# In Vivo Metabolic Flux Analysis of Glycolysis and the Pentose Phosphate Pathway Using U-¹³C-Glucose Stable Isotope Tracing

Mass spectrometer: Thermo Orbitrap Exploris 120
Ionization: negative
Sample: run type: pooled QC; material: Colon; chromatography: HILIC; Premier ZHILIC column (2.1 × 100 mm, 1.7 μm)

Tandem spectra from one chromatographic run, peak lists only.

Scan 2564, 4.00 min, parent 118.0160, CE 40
> 70 %:
74.025
≤ 10 %:
118.016 72.009 90.010

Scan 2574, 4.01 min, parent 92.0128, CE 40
> 70 %:
66.010
30–70 %:
65.015

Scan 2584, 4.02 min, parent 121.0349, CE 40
> 70 %:
121.036
30–70 %:
78.967
10–30 %:
93.021 94.024 94.018 66.010 79.958 96.978

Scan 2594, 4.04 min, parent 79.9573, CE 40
> 70 %:
79.957
≤ 10 %:
72.703

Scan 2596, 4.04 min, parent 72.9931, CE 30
> 70 %:
73.030
10–30 %:
72.993

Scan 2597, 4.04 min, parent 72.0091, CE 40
> 70 %:
72.009
10–30 %:
53.100
≤ 10 %:
64.884

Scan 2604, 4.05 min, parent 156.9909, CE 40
> 70 %:
59.014
10–30 %:
112.923 114.934

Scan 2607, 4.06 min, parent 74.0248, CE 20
> 70 %:
74.025

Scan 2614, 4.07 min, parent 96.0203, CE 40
> 70 %:
96.020
≤ 10 %:
65.996

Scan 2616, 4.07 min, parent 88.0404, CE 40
> 70 %:
88.040
≤ 10 %:
62.994

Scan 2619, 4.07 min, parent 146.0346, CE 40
> 70 %:
61.988
30–70 %:
66.010 146.036
10–30 %:
119.024 118.016
≤ 10 %:
92.013 63.963 117.021

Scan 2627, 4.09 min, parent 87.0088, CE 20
> 70 %:
87.009
10–30 %:
87.045

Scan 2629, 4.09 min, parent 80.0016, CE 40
> 70 %:
80.002
≤ 10 %:
51.086

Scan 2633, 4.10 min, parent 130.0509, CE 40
> 70 %:
130.051
30–70 %:
88.041

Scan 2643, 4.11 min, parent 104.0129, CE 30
> 70 %:
75.009 59.014
30–70 %:
67.160

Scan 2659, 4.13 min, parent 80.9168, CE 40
> 70 %:
80.917
≤ 10 %:
51.944 57.020

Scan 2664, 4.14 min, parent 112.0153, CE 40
> 70 %:
68.002 112.016

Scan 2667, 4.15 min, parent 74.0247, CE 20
> 70 %:
74.025
≤ 10 %:
52.249

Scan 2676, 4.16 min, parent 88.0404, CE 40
> 70 %:
88.040
≤ 10 %:
58.765

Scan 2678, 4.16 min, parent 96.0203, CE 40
> 70 %:
96.020
≤ 10 %:
69.813 59.522

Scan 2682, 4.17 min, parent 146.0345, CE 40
> 70 %:
66.010 61.988 146.036
10–30 %:
119.024 118.016 92.013

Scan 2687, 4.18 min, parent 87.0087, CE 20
> 70 %:
87.009
≤ 10 %:
75.911

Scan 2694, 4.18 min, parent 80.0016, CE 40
> 70 %:
80.002
≤ 10 %:
55.972 52.944

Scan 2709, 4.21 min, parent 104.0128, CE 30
> 70 %:
75.009
30–70 %:
59.014
10–30 %:
86.113 57.920

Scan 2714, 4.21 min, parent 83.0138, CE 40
> 70 %:
83.013
30–70 %:
55.019

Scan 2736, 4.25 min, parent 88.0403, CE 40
> 70 %:
88.040
≤ 10 %:
65.653

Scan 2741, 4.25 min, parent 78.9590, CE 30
> 70 %:
78.959
10–30 %:
50.463

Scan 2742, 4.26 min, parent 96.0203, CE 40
> 70 %:
96.020
≤ 10 %:
69.494 81.687

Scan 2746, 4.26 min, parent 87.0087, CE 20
> 70 %:
87.009
≤ 10 %:
59.014

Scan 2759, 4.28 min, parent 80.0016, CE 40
> 70 %:
80.002
≤ 10 %:
77.945 74.519

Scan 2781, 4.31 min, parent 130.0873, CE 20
> 70 %:
130.087
≤ 10 %:
128.036

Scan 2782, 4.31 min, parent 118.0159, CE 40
> 70 %:
118.016
30–70 %:
90.010 74.025
≤ 10 %:
66.010 100.926 72.010 50.973

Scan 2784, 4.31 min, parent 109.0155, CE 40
> 70 %:
109.016
10–30 %:
67.030
≤ 10 %:
62.812 51.473 64.398 95.541 92.659

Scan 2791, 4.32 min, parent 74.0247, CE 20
> 70 %:
74.025

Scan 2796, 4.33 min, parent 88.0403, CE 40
> 70 %:
88.040
≤ 10 %:
66.562

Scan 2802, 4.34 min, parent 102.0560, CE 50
> 70 %:
102.056 65.571

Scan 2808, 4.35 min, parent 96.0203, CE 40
> 70 %:
96.020
≤ 10 %:
58.600 69.009 59.566 51.461 77.768

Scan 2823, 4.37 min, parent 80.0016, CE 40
> 70 %:
80.002
≤ 10 %:
72.692

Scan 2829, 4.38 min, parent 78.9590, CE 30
> 70 %:
78.959
≤ 10 %:
57.260 51.035

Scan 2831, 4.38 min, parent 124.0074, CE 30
> 70 %:
124.008
10–30 %:
79.957

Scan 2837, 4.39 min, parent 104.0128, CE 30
> 70 %:
75.009
30–70 %:
59.014 91.041
10–30 %:
81.171

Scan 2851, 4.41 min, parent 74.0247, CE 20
> 70 %:
74.025

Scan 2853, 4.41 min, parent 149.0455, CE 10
> 70 %:
149.047
10–30 %:
76.614 58.529 65.745
≤ 10 %:
73.358

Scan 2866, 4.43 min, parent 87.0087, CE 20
> 70 %:
87.009
≤ 10 %:
59.014

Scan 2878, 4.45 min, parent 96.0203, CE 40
> 70 %:
96.020
≤ 10 %:
52.123 68.285

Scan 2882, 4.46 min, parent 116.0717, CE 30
> 70 %:
116.072
10–30 %:
99.926

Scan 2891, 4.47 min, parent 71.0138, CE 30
> 70 %:
71.014

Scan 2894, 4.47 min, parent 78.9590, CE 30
> 70 %:
78.959
≤ 10 %:
51.680 55.261

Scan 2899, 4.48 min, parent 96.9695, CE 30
> 70 %:
78.959
30–70 %:
96.970
10–30 %:
71.026

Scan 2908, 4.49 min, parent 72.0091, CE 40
> 70 %:
72.009
≤ 10 %:
50.790

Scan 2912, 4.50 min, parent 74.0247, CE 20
> 70 %:
74.025

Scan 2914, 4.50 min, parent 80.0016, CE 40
> 70 %:
80.002
≤ 10 %:
79.957

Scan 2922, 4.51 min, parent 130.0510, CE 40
> 70 %:
114.020 113.036 130.051
30–70 %:
88.041 70.030 95.025 72.009 58.038 58.030 68.022 87.096

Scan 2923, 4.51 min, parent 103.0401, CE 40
> 70 %:
74.025
30–70 %:
59.014
10–30 %:
76.007
≤ 10 %:
103.041

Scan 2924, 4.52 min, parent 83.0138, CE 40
> 70 %:
83.014 55.019

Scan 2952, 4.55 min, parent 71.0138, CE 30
> 70 %:
71.014
≤ 10 %:
53.003

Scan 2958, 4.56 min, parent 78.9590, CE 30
> 70 %:
78.959
≤ 10 %:
67.125 65.582

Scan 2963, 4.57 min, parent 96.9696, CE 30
> 70 %:
78.959
30–70 %:
96.970
10–30 %:
69.035

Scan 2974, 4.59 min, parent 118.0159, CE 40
> 70 %:
74.025 118.016
10–30 %:
90.010 100.926
≤ 10 %:
66.010 72.009 76.970

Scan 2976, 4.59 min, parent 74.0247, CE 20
> 70 %:
74.025
≤ 10 %:
73.363

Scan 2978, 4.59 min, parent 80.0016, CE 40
> 70 %:
80.002
≤ 10 %:
61.196 69.637

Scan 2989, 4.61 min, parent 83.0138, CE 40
> 70 %:
83.014
30–70 %:
55.019

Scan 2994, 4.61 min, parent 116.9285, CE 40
> 70 %:
100.926 74.025
30–70 %:
90.010
10–30 %:
66.010

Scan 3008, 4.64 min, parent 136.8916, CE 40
> 70 %:
136.892
≤ 10 %:
99.926 93.034 66.010 93.046 93.909 77.013

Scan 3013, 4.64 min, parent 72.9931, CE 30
> 70 %:
73.030
10–30 %:
72.993

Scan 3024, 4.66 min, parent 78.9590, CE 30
> 70 %:
78.959
10–30 %:
76.962 65.565

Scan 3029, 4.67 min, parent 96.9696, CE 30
> 70 %:
78.959
30–70 %:
96.970
10–30 %:
76.978 55.933

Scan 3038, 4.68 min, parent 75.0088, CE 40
> 70 %:
75.009
≤ 10 %:
72.994

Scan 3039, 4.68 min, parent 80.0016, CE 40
> 70 %:
80.002
≤ 10 %:
70.343 54.753 62.868 54.135

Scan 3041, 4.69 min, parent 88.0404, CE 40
> 70 %:
88.040
≤ 10 %:
51.715

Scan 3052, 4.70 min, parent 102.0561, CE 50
> 70 %:
61.988
30–70 %:
61.802 61.936 53.225

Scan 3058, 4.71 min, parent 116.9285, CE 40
> 70 %:
100.926
30–70 %:
74.025 90.010
10–30 %:
66.010

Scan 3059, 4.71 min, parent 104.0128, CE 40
> 70 %:
74.025 104.013
≤ 10 %:
72.009 62.074

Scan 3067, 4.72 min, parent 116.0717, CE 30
> 70 %:
116.072
30–70 %:
99.926
